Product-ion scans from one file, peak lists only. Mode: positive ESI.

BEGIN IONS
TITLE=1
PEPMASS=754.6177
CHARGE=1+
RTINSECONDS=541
736.6113 5
574.5535 17
532.3152 4
280.2630 8
262.2530 100
259.9119 4
250.2524 6
216.8072 4
184.0734 15
177.0663 4
END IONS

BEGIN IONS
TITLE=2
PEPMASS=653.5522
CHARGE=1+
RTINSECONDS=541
653.5475 100
541.2548 56
95.8952 49
95.0858 57
67.0544 42
52.9310 48
END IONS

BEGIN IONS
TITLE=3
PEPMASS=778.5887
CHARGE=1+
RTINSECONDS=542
185.0771 3
184.0733 13
116.1435 100
END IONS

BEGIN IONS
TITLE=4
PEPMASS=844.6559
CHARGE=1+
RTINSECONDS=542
786.5945 4
659.5892 6
609.9380 4
503.5019 3
261.2017 3
184.0733 100
171.7881 3
116.9395 3
END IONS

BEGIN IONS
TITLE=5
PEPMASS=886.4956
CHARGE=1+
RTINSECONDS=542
788.5162 100
541.8253 5
468.0141 4
268.1918 5
END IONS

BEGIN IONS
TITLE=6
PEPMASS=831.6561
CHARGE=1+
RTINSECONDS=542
676.9686 6
603.5359 100
342.0347 6
249.0682 6
184.0737 38
88.1120 28
END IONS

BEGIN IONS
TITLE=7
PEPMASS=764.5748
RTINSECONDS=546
184.0737 4
102.1279 100
END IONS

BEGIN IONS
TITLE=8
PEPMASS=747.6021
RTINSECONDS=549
606.5469 13
186.0780 9
185.0770 21
184.0734 100
END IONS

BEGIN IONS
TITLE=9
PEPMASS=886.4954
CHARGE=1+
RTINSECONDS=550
799.5098 24
788.5180 100
541.4169 6
66.8828 5
END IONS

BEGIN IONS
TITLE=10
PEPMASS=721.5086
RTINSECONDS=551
185.0769 12
184.0734 100
END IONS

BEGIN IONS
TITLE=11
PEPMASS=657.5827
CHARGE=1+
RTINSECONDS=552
657.5785 100
274.0924 18
166.8211 16
97.9637 14
END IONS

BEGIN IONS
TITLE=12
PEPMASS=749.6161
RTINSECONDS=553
706.4829 4
186.0778 21
185.0769 33
184.0734 100
88.1122 20
END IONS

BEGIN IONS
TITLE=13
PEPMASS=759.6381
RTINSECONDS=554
184.0734 100
END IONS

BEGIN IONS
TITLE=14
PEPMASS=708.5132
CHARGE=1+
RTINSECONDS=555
663.4501 69
651.6005 23
607.3898 96
579.7670 19
551.3283 100
495.2645 68
419.9371 19
352.9463 20
123.1419 17
END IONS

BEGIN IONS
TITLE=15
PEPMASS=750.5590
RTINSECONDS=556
186.0779 7
185.0780 6
184.0736 16
88.1122 100
END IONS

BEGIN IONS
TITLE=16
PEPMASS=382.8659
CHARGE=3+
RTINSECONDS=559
346.8441 6
284.8890 100
266.8782 49
262.9064 18
244.8968 6
164.9301 69
142.9481 12
END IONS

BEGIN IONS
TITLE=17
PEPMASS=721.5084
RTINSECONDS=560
185.0768 14
184.0735 100
59.0608 20
END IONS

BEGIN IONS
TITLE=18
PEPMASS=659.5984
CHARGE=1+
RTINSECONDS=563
659.5983 100
520.4493 11
412.4137 10
362.6811 9
206.1061 10
109.1012 13
106.0652 18
95.0854 13
81.0698 17
71.0857 11
END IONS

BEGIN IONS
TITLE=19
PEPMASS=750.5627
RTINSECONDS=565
707.4982 13
587.5390 4
441.2368 4
184.0735 7
164.0086 15
120.9663 5
88.1122 100
END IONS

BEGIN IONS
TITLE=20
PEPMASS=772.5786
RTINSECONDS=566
631.5579 4
184.0734 100
END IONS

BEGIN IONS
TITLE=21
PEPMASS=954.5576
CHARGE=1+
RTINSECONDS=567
834.5911 100
795.8298 17
775.5255 63
651.5289 87
474.3965 19
193.8856 14
97.0715 14
END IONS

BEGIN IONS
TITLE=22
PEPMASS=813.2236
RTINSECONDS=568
185.0769 5
184.0735 100
END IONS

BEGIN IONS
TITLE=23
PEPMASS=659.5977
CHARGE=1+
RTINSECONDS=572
659.5977 100
431.4997 10
409.2467 10
373.4153 10
225.1014 15
109.1015 13
95.0858 10
81.0699 12
71.0857 11
69.0703 10
END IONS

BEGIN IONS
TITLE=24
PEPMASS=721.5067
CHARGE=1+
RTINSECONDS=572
604.7568 5
444.1488 4
381.7502 4
184.0733 68
92.1067 3
91.0589 3
62.0736 3
59.0608 100
END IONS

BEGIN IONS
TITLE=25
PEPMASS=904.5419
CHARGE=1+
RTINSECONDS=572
784.5831 100
725.5073 49
601.5156 46
590.9999 8
412.7044 8
292.7094 10
146.9820 40
98.0035 8
94.0804 7
END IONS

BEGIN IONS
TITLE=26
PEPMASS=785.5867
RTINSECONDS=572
184.0735 100
END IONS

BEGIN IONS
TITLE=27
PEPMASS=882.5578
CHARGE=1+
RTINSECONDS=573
784.5760 100
725.5059 36
657.3160 32
601.5157 48
534.7543 24
409.9577 25
206.2635 28
191.8300 28
146.9826 42
103.0561 24
END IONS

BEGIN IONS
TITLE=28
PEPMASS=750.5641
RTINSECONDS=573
88.1122 100
END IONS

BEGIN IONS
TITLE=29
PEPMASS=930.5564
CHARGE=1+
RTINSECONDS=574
810.5989 100
751.5269 58
627.5279 63
605.5483 8
408.0071 6
359.2274 6
343.2199 6
163.8941 5
146.9817 61
86.0967 9
END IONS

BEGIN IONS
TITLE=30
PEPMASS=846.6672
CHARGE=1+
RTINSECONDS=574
788.6132 13
697.1141 3
677.8203 3
661.5996 16
184.0735 100
END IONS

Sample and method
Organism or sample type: Homo sapiens
MS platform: Thermo Q Exactive Orbitrap
Extract: butanol-methanol 1:1
Strain: 22Rv1
Material: prostate cancer cells
Genotype: THEM6 knockout 2 (CRISPR)
Sample: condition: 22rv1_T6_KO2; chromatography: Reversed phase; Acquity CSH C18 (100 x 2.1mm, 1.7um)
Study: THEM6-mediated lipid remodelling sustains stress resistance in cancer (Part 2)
